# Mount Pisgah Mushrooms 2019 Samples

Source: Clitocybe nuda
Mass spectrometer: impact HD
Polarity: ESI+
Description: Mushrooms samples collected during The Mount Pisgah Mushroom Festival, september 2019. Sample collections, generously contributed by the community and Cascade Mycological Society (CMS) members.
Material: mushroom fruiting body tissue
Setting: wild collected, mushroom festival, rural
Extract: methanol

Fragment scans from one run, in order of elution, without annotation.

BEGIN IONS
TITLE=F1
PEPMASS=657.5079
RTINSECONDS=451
261.2053 39
313.2621 52
314.2654 21
319.2131 131
320.2160 24
335.2467 48
375.2423 51
654.4794 55
655.4918 920
657.5073 999
END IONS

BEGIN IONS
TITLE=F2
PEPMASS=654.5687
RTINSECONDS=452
135.0914 250
149.1090 263
243.1943 321
261.2055 564
277.2019 437
313.2622 999
314.2648 220
319.2123 795
335.2467 966
339.2791 814
351.2420 350
375.2411 314
589.4822 518
599.5006 310
END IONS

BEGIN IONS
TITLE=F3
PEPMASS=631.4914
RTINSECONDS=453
317.1979 34
319.2130 33
373.2262 28
375.2407 22
629.4751 999
631.4895 423
END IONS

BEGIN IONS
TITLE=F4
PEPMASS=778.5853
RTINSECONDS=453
146.9568 13
184.0523 66
496.3186 6
575.4976 5
597.4851 12
721.4802 9
778.5848 999
END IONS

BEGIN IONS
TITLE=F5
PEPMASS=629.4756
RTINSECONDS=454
313.2629 14
317.1974 64
318.2000 13
337.2614 7
373.2274 40
374.2308 12
629.4756 999
END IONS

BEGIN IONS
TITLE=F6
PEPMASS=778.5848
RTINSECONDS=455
86.0664 6
105.0401 5
146.9578 15
184.0520 109
575.5006 11
590.4883 6
597.4835 18
598.4963 7
655.4951 9
721.4767 10
722.4952 6
775.5781 7
776.5784 10
778.5852 999
END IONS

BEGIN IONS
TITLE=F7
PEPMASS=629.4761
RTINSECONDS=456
179.1219 7
277.2021 7
313.2617 32
314.2646 7
317.1974 170
318.2004 35
337.2623 7
351.2419 5
373.2260 107
374.2294 31
629.4752 999
END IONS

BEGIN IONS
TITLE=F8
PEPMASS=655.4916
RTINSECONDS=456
179.1214 24
277.2021 47
278.2051 12
313.2622 42
317.1971 21
319.2127 135
320.2166 24
337.2637 21
351.2422 33
375.2406 42
589.4804 47
590.4847 27
653.4778 26
655.4916 999
END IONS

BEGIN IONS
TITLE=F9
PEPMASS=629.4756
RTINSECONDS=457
277.2016 6
313.2626 16
314.2675 6
317.1972 127
318.2003 24
373.2268 53
374.2311 12
629.4753 999
END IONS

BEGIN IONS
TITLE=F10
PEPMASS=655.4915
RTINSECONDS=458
151.0878 50
277.2010 171
278.2050 40
313.2604 84
317.1966 95
318.1981 24
319.2123 74
351.2412 52
373.2255 48
375.2363 25
589.4816 113
590.4835 70
653.4722 50
655.4915 999
END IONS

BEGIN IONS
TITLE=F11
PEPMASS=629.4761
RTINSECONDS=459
277.2043 5
313.2614 14
317.1972 139
318.2005 27
373.2254 38
374.2303 7
629.4755 999
END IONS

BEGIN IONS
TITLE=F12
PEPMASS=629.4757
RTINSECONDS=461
151.0845 6
277.2017 9
313.2617 43
314.2640 6
317.1969 293
318.2014 47
319.2050 11
373.2267 91
374.2313 21
627.5237 9
629.4758 999
END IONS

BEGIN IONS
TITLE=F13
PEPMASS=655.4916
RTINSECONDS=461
277.2028 67
313.2613 56
314.2694 15
317.1965 122
318.2005 37
319.2145 20
321.2310 17
337.2622 16
351.2403 23
373.2271 38
589.4800 39
590.4836 16
653.4730 67
655.4927 999
END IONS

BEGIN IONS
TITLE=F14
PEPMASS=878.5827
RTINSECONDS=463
188.0707 59
220.0199 112
239.2190 24
250.0296 27
263.2216 30
286.0537 27
304.0668 38
575.5018 999
576.5049 393
577.5073 75
794.5444 55
795.5397 44
878.5827 27
END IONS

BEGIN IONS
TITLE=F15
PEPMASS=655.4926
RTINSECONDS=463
149.1085 29
313.2633 59
317.1991 152
318.2003 55
319.2169 69
321.2305 58
337.2589 43
373.2254 56
374.2276 30
377.2552 53
589.4768 30
652.4719 32
653.4776 113
655.4932 999
END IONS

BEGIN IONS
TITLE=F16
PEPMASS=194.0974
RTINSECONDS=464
77.0062 109
79.0220 145
95.0185 36
103.0243 234
105.0135 97
105.0407 999
106.0435 73
107.0198 46
108.0394 21
121.0494 21
134.0717 75
135.0662 33
150.0883 25
151.0649 24
END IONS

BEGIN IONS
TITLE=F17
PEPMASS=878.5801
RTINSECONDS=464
188.0735 54
206.0831 23
220.0193 108
239.2223 22
286.0530 45
304.0662 38
575.5016 999
576.5057 489
577.5086 114
794.5364 64
795.5374 39
878.5821 28
END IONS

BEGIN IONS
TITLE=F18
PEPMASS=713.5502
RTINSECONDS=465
433.3013 999
434.3052 376
461.1970 93
472.3597 100
474.3765 92
575.5031 80
595.4723 121
612.4668 200
613.4792 121
693.4474 70
710.4494 101
710.5908 365
711.5951 166
713.5502 833
END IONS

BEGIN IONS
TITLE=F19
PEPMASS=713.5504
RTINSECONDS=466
132.0755 90
433.3008 999
434.3034 305
435.3099 77
472.3589 76
474.3713 67
573.4867 60
575.5031 67
595.4720 80
612.4695 114
710.5949 293
711.5138 64
711.5969 167
713.5485 786
END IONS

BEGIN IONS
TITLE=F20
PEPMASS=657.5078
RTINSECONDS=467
165.1402 11
262.2380 10
303.2172 10
317.1969 9
319.2123 22
321.2287 36
337.2593 15
339.2788 9
377.2575 9
601.5182 9
613.4767 8
654.4733 14
655.4885 83
657.5065 999
END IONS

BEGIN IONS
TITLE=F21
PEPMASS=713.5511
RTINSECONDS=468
236.1319 61
433.3011 999
434.3051 291
472.3591 71
575.5013 61
576.5010 55
595.4685 85
612.4756 87
657.5070 75
693.4439 61
710.5927 219
711.5222 113
711.5963 117
713.5500 745
END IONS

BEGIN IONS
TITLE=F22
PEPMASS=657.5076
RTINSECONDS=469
105.0410 12
262.2362 15
303.2188 15
319.2137 24
321.2284 55
322.2321 8
337.2631 19
339.2775 9
377.2538 12
460.2946 9
654.4717 7
655.4352 16
655.4928 31
657.5071 999
END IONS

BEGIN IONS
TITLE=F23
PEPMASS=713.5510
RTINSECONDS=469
433.3016 999
434.3047 328
461.1931 57
474.3735 66
575.5004 78
595.4661 59
612.4686 77
657.5096 139
693.4545 52
695.5375 64
710.5943 226
711.5182 145
711.5959 147
713.5507 827
END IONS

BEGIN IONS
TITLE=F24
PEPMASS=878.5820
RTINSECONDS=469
188.0711 46
220.0180 86
239.2221 34
286.0549 40
304.0652 27
575.5025 999
576.5065 370
577.5096 107
794.5385 49
795.5466 30
875.5963 28
878.5793 24
END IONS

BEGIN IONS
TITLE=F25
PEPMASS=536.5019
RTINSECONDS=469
94.0340 26
122.0686 25
245.2098 25
250.2384 84
251.2393 21
256.2482 53
262.2370 999
263.2420 218
264.2529 27
280.2489 195
281.2555 55
282.2643 54
518.4915 40
END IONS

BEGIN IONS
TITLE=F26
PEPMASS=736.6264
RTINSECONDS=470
303.2210 164
337.2641 145
377.3105 222
378.3160 141
393.3089 140
575.5007 999
576.5028 466
577.5168 140
637.4809 243
638.4854 163
657.5078 189
733.4509 224
733.5744 172
736.6184 437
END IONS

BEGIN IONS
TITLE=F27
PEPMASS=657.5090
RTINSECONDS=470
109.0712 8
135.0897 7
191.1605 10
209.1731 8
282.2651 6
303.2199 11
319.2177 14
321.2288 50
322.2342 6
337.2637 11
338.2682 6
377.2614 15
655.4926 16
657.5084 999
END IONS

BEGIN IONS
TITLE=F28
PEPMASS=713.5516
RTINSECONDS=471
236.1348 60
433.3018 999
434.3038 339
461.2027 64
472.3559 78
474.3759 71
595.4636 53
657.5063 131
658.5074 58
679.4936 182
710.5948 301
711.5223 482
711.6019 116
713.5487 814
END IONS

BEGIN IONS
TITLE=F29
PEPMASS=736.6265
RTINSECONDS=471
263.2231 134
303.2202 198
377.3126 403
575.5035 999
576.5037 347
577.5129 146
597.4924 209
619.4731 254
637.4874 203
638.4946 162
657.5129 329
658.5150 136
733.4337 227
733.5667 182
END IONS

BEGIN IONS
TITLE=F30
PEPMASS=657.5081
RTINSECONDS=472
105.0416 6
123.0915 6
303.2204 13
319.2130 17
321.2281 138
322.2333 23
337.2628 36
338.2660 9
359.2470 7
377.2601 54
378.2629 7
654.4795 6
655.4962 19
657.5084 999
END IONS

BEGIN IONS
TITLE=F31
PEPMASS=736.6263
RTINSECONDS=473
303.2173 112
337.2658 120
377.3119 292
378.3175 116
393.3085 132
575.5053 999
576.5061 337
597.4820 271
619.4720 117
637.4811 214
657.5074 126
733.4424 291
733.5754 211
736.6167 579
END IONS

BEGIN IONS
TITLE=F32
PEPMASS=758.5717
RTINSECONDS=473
105.0406 88
122.0692 112
124.9758 24
184.0527 999
185.0550 54
575.5052 43
576.5023 24
599.5034 36
601.5185 50
603.5339 35
755.5637 24
756.5311 101
757.0326 87
758.5748 97
END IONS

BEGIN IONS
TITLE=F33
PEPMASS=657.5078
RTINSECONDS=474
105.0393 9
299.2964 8
303.2155 12
317.1969 7
319.2118 35
321.2286 58
322.2332 10
337.2639 23
375.2407 14
377.2600 20
378.2663 8
654.4871 7
655.4974 27
657.5082 999
END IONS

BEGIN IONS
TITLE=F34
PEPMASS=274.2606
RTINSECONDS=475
70.0300 69
88.0439 46
91.0252 32
106.0582 31
117.0416 55
159.0671 28
230.1213 55
233.1154 40
254.2335 28
255.2307 30
256.2475 133
274.2589 999
END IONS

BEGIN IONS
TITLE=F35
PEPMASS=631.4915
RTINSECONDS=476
313.2574 38
319.2126 187
320.2174 20
375.2440 57
376.2457 32
474.3119 29
530.3715 50
586.4426 23
628.7612 20
629.3430 24
629.4415 36
629.4776 53
629.5439 50
631.4902 999
END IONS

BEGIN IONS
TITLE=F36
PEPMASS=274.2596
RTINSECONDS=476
70.0321 39
88.0442 64
102.0611 56
106.0569 31
123.0537 29
205.0805 35
230.1255 45
230.2317 46
254.2300 81
256.2473 147
257.2523 62
274.2589 999
END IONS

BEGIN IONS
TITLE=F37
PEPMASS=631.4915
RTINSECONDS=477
109.0710 56
313.2624 56
319.2129 129
375.2410 161
418.2440 64
474.3071 190
475.3116 122
530.3734 204
586.4352 166
587.4382 106
629.3682 61
629.4629 139
629.5493 159
631.4912 999
END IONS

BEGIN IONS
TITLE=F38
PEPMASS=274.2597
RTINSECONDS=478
70.0305 27
86.0258 33
88.0440 109
91.0247 31
105.0410 30
106.0550 88
117.0470 28
191.0656 60
217.0834 38
230.2312 43
233.1167 27
254.2331 44
256.2482 129
274.2599 999
END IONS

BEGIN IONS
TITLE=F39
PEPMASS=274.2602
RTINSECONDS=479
70.0321 57
88.0442 82
91.0198 36
105.0415 36
106.0578 41
212.2194 41
218.0921 38
230.2324 32
231.1055 47
233.1137 31
254.2321 67
256.2473 169
257.2499 46
274.2596 999
END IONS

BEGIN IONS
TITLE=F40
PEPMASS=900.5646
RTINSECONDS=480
120.9410 61
205.9990 159
290.0260 461
308.0414 124
326.0496 999
327.0540 123
575.5015 124
597.4871 108
598.4906 80
599.5043 51
601.5170 78
695.4637 71
864.5419 51
900.5684 410
END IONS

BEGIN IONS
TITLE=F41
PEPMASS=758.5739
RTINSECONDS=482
122.0701 25
184.0524 999
185.0556 102
575.5053 35
599.5032 39
603.5343 38
622.5387 66
623.5413 30
690.6464 31
691.6417 23
755.5755 28
756.5558 31
756.6738 24
758.5692 86
END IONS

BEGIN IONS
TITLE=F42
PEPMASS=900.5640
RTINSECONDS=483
205.9999 175
290.0266 377
308.0400 186
326.0500 999
327.0521 75
575.4991 57
597.4841 93
598.4868 94
601.5172 88
695.4639 133
696.4689 55
738.5003 54
864.5497 74
900.5686 445
END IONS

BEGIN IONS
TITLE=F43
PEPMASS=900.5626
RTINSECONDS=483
120.9385 61
206.0000 179
228.0662 60
290.0259 452
308.0388 132
326.0494 999
327.0529 114
575.4954 115
597.4796 104
599.4990 61
695.4651 96
897.6407 91
897.7310 74
900.5612 374
END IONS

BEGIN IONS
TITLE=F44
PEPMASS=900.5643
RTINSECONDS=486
163.9861 78
228.0664 61
290.0269 346
308.0379 165
326.0496 999
327.0545 66
575.5038 70
597.4863 115
601.5086 70
695.4636 97
864.5515 71
897.6289 62
897.6855 67
900.5635 425
END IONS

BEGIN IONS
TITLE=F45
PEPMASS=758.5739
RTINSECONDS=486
122.0687 22
124.9736 22
184.0524 999
185.0563 66
263.2239 21
575.4986 28
597.4828 36
599.5054 29
601.5149 33
603.5315 28
690.6407 49
691.6517 26
755.5851 56
758.5760 117
END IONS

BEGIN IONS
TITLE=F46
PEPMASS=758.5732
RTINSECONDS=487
184.0521 999
185.0558 46
263.2201 25
575.5049 36
597.4774 43
598.5014 41
599.5064 32
690.6417 67
691.6515 45
755.5565 38
755.6003 52
755.6660 43
756.5664 36
758.5731 137
END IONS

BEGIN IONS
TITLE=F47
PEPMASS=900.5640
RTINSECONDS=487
206.0007 168
228.0656 50
290.0247 330
308.0391 120
326.0497 999
327.0551 90
575.5016 122
597.4891 103
599.5010 53
695.4647 106
864.5400 52
897.6288 56
897.7028 56
900.5687 369
END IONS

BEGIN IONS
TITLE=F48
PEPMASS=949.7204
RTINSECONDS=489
118.0581 15
277.2014 21
598.4946 15
651.4507 26
653.4742 93
654.4802 38
781.5591 19
881.7575 15
945.6782 26
945.7691 19
946.6207 22
946.6986 71
947.7075 413
949.7195 999
END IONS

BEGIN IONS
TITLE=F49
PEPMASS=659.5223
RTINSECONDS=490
111.0642 16
137.0311 15
179.0466 16
191.1602 15
211.0750 15
264.2556 22
282.2673 22
283.2809 17
321.2260 27
588.4705 27
656.4913 30
657.3749 26
657.5158 107
659.5226 999
END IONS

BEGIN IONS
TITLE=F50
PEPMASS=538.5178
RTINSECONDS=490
95.0537 28
105.0408 83
122.0703 43
252.2538 80
256.2453 91
264.2533 999
265.2551 254
282.2638 220
283.1171 29
283.2674 79
311.2813 37
495.3535 28
536.3198 30
536.3963 41
END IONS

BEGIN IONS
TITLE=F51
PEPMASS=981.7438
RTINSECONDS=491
108.0592 17
112.0199 14
158.9453 14
367.2361 50
637.4776 17
685.5094 42
686.5121 15
701.5034 23
702.5034 23
792.6016 15
977.7366 17
978.7411 18
979.7296 93
981.7453 999
END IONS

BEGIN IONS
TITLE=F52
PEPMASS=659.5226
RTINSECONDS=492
165.1398 11
303.2177 10
321.2273 22
322.2284 10
349.2254 14
377.2551 24
378.2611 11
495.2498 14
611.5060 11
656.4998 25
657.4739 42
657.5125 58
657.5812 25
659.5232 999
END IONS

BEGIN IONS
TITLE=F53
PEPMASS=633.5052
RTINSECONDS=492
83.0510 27
93.0401 29
95.0564 43
131.0591 29
149.1074 30
263.2235 32
321.2285 52
337.2625 167
338.2654 79
599.4984 140
600.4989 43
630.3676 29
631.4756 73
633.5085 999
END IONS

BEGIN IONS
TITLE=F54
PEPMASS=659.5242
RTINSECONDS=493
109.0362 6
189.0722 6
265.1324 8
293.1286 6
310.2785 5
321.2330 35
322.2352 15
339.2740 12
377.2567 13
657.3137 6
657.4633 12
657.5166 22
657.6013 10
659.5242 999
END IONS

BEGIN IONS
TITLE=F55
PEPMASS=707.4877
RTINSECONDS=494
90.9456 39
325.2003 27
337.2626 30
472.3575 49
474.3753 29
551.3280 50
597.4804 33
607.3867 49
639.4959 999
640.4980 433
641.5047 100
642.5080 33
663.4554 33
705.4764 25
END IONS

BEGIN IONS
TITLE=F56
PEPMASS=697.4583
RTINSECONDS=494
80.9156 408
110.0755 106
120.9378 184
337.2573 113
339.2794 304
355.2715 133
575.4988 367
597.4864 698
598.4886 274
601.5186 145
639.5021 999
640.5050 448
694.5235 109
695.4703 215
END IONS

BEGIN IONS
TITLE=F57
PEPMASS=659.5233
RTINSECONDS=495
123.0523 26
275.2104 13
307.2513 19
321.2277 96
322.2468 12
339.2802 18
377.2514 21
656.4829 13
657.4401 16
657.5052 32
657.5771 18
659.5227 999
END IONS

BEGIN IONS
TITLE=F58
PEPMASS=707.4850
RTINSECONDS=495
90.0240 53
236.1321 43
325.2003 32
472.3579 101
473.3640 43
474.3729 60
495.2573 38
551.3219 56
607.3859 45
639.4942 999
640.4984 450
641.5027 146
663.4575 64
705.5414 31
END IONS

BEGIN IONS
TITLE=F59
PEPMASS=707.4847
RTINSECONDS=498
90.0247 28
236.1328 35
337.2663 33
472.3568 59
474.3760 42
495.2610 51
551.3248 65
607.3865 53
608.3976 25
613.4839 27
639.4966 999
640.4996 437
641.4997 85
663.4556 62
END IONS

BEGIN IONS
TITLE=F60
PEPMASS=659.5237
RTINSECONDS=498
123.0907 13
321.2281 200
322.2285 27
339.2812 33
340.2836 12
341.2900 12
361.2599 11
377.2560 45
378.2574 24
447.2914 12
656.4260 12
656.4692 12
657.5135 30
659.5234 999
END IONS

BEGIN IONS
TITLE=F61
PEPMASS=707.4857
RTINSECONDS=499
90.0227 40
337.2619 49
454.3512 39
472.3592 62
474.3763 62
495.2617 45
551.3248 90
607.3941 55
639.4959 999
640.5008 503
641.5032 117
663.4527 56
664.4542 37
705.5972 74
END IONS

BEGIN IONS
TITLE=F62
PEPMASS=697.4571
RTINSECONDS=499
80.9155 472
82.9132 70
120.9369 90
123.0148 65
337.2646 126
339.2744 82
575.5037 259
576.5004 125
597.4836 472
598.4850 281
639.4971 999
640.4984 597
641.5150 106
695.4694 163
END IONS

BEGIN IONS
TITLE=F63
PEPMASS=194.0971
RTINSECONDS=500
77.0062 89
79.0225 116
91.0226 26
96.0502 25
103.0242 137
105.0142 40
105.0404 999
106.0429 51
133.0503 24
134.0732 47
136.0787 28
175.1026 24
END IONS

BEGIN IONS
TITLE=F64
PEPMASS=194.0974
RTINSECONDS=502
77.0044 111
79.0217 49
95.0194 28
103.0242 254
104.0302 24
105.0151 42
105.0408 999
135.0690 22
136.0697 32
148.0850 28
194.0945 33
END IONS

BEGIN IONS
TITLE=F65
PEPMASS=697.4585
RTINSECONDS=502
80.9150 382
82.9115 140
95.0542 116
120.9393 400
123.0889 83
575.5030 395
576.5051 145
577.5085 100
597.4843 753
598.4871 362
599.4968 84
639.4955 999
640.4985 452
695.4687 463
END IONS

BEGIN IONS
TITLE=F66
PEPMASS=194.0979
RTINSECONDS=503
77.0055 62
79.0211 114
95.0178 50
103.0247 132
105.0162 55
105.0406 999
106.0434 37
110.0313 21
121.0471 25
135.0419 21
151.0682 28
152.0937 25
END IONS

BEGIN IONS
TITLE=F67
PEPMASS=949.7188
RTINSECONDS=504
319.2055 15
335.2066 40
337.2617 24
615.4610 17
653.4760 48
654.4860 40
655.4933 25
669.4775 15
670.4821 27
945.6693 19
946.6920 66
946.7562 16
947.7065 130
949.7183 999
END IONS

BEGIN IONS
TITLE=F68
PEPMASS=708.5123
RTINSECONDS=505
439.1953 135
495.2612 755
496.2662 258
551.3262 958
552.3279 380
553.3340 66
607.3911 999
608.3939 403
609.3929 84
639.4960 182
640.4965 78
663.4557 823
664.4590 390
665.4553 87
END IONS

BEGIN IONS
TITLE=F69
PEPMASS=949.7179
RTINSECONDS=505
335.2081 46
336.2116 20
337.2618 22
637.4826 19
653.4737 48
654.4791 20
655.4824 27
656.5390 15
669.4834 48
945.7045 35
946.6978 22
946.7318 28
947.6984 179
949.7184 999
END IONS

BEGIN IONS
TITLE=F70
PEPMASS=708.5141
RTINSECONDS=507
439.1980 137
440.2032 35
495.2624 811
496.2646 244
497.2686 49
551.3271 976
552.3297 399
553.3314 91
607.3904 999
608.3951 477
609.3959 99
663.4553 808
664.4593 425
665.4597 92
END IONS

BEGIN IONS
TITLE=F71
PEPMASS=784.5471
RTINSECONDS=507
105.0403 898
106.0449 92
122.0693 999
123.0680 119
124.0592 385
184.0525 394
495.2627 212
551.3260 339
552.3298 118
599.4996 157
607.3925 439
608.3943 270
663.4534 379
664.4556 268
END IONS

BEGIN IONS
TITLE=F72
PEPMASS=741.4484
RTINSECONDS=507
76.0429 23
124.9104 52
142.9229 57
461.1994 405
462.2044 100
495.2625 32
551.3260 38
552.3279 27
599.5050 25
607.3916 50
608.3913 21
663.4580 40
739.4332 88
741.4475 999
END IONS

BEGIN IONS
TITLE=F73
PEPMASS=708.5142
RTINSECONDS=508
439.1977 144
440.2025 33
495.2627 792
496.2666 314
497.2695 56
551.3273 999
552.3295 383
553.3369 72
607.3912 994
608.3931 461
609.3958 91
663.4554 781
664.4595 396
665.4643 97
END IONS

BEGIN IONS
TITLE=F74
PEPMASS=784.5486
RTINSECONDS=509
105.0407 846
122.0692 999
123.0695 124
124.0601 467
184.0526 238
495.2610 178
496.2680 116
551.3279 374
552.3294 160
599.5028 137
607.3897 394
608.3956 194
663.4554 418
664.4598 244
END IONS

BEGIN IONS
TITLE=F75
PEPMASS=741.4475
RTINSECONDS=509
76.0426 33
124.9115 51
142.9240 54
461.1989 398
462.2012 78
495.2599 32
551.3271 51
599.5023 20
607.3934 55
608.3896 22
663.4569 54
664.4647 20
739.4313 27
741.4470 999
END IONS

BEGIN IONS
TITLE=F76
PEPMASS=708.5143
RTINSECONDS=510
439.1979 144
440.2011 40
495.2621 919
496.2662 289
497.2692 67
551.3264 999
552.3305 409
553.3340 69
607.3906 950
608.3939 417
609.3987 98
663.4544 766
664.4589 416
665.4617 102
END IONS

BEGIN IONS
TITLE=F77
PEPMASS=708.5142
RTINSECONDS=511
439.1978 129
440.1997 35
495.2622 828
496.2655 274
497.2689 51
551.3264 994
552.3298 398
553.3331 70
607.3902 999
608.3936 463
609.3977 96
663.4547 796
664.4586 416
665.4612 97
END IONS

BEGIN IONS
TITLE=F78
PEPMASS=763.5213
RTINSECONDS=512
97.0461 27
101.0411 999
102.0434 56
102.0973 112
104.0418 20
104.0777 130
106.0379 23
495.2677 34
551.3243 53
607.3924 44
663.4489 51
END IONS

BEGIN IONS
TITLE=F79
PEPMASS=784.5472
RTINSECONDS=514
105.0404 675
122.0692 999
123.0678 123
124.0597 500
184.0533 345
495.2638 193
551.3263 320
552.3326 165
599.5018 382
600.5053 150
607.3906 399
608.3945 222
663.4546 334
664.4552 168
END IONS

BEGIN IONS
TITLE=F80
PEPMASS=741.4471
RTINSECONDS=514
124.9102 60
142.9226 52
461.1984 384
462.2011 100
463.2034 13
551.3291 13
599.5034 15
607.3951 10
639.4987 9
663.4515 9
739.4261 10
741.4462 999
END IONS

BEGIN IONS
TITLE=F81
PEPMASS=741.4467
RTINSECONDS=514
124.9109 71
142.9229 72
461.1983 447
462.2022 102
463.2072 21
599.4971 26
639.4973 10
739.4439 10
741.4467 999
END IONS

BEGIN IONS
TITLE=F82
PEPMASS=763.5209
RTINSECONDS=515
97.0453 46
101.0411 999
102.0430 82
102.0971 76
104.0773 135
106.0401 44
184.0524 87
185.0565 46
601.5114 57
602.5132 66
607.3934 49
760.5903 69
761.4813 51
761.5967 84
END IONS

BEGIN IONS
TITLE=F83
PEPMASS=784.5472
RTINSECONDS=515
105.0404 613
118.0585 130
122.0694 967
124.0598 512
184.0517 956
263.2225 179
495.2653 348
551.3231 233
599.5016 999
600.5104 335
607.3909 331
608.3984 168
663.4565 364
664.4518 148
END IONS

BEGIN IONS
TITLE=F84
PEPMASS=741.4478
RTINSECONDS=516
124.9102 74
142.9228 53
461.1996 447
462.2027 96
463.2049 15
599.5054 19
639.4941 9
739.4224 14
741.4471 999
END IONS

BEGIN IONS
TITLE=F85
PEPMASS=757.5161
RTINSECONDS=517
95.0542 60
109.0716 33
161.1083 40
184.0523 349
245.2103 42
263.2206 114
264.2245 35
337.2622 77
475.1496 52
477.1711 37
599.5012 999
600.5071 421
601.5096 96
754.6024 36
END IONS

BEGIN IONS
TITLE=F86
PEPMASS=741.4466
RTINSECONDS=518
124.9102 75
142.9230 77
461.1992 495
462.2032 100
463.2019 16
599.5015 21
615.4986 15
639.5012 17
739.4304 11
741.4473 999
END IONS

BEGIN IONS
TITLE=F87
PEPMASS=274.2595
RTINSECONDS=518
70.0323 49
86.0285 43
88.0430 126
105.0422 38
106.0571 66
117.0485 36
155.0617 44
179.0644 56
205.0819 45
230.1217 47
233.1207 43
256.2459 159
257.2502 41
274.2587 999
END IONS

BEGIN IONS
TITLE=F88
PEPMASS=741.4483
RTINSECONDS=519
124.9107 69
142.9237 63
461.1993 460
462.2019 86
463.2064 11
599.4995 39
600.5024 18
615.4935 23
616.5042 12
639.4902 14
739.4268 11
739.5870 14
741.4462 999
END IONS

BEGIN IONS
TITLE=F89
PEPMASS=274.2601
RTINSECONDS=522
88.0455 43
102.0612 48
106.0584 65
191.0652 98
230.1214 72
230.2304 57
256.2468 177
274.2590 999
END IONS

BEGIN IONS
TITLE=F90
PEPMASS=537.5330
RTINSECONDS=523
281.2820 162
282.2658 999
283.2686 179
284.2749 29
299.2923 191
300.2935 35
537.5302 23
END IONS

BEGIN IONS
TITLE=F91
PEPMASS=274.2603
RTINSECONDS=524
88.0451 68
105.0397 85
106.0577 64
141.0443 40
161.0478 37
191.0670 82
212.2195 44
230.1227 43
233.1159 52
254.2310 54
256.2460 104
257.2523 45
274.2590 999
END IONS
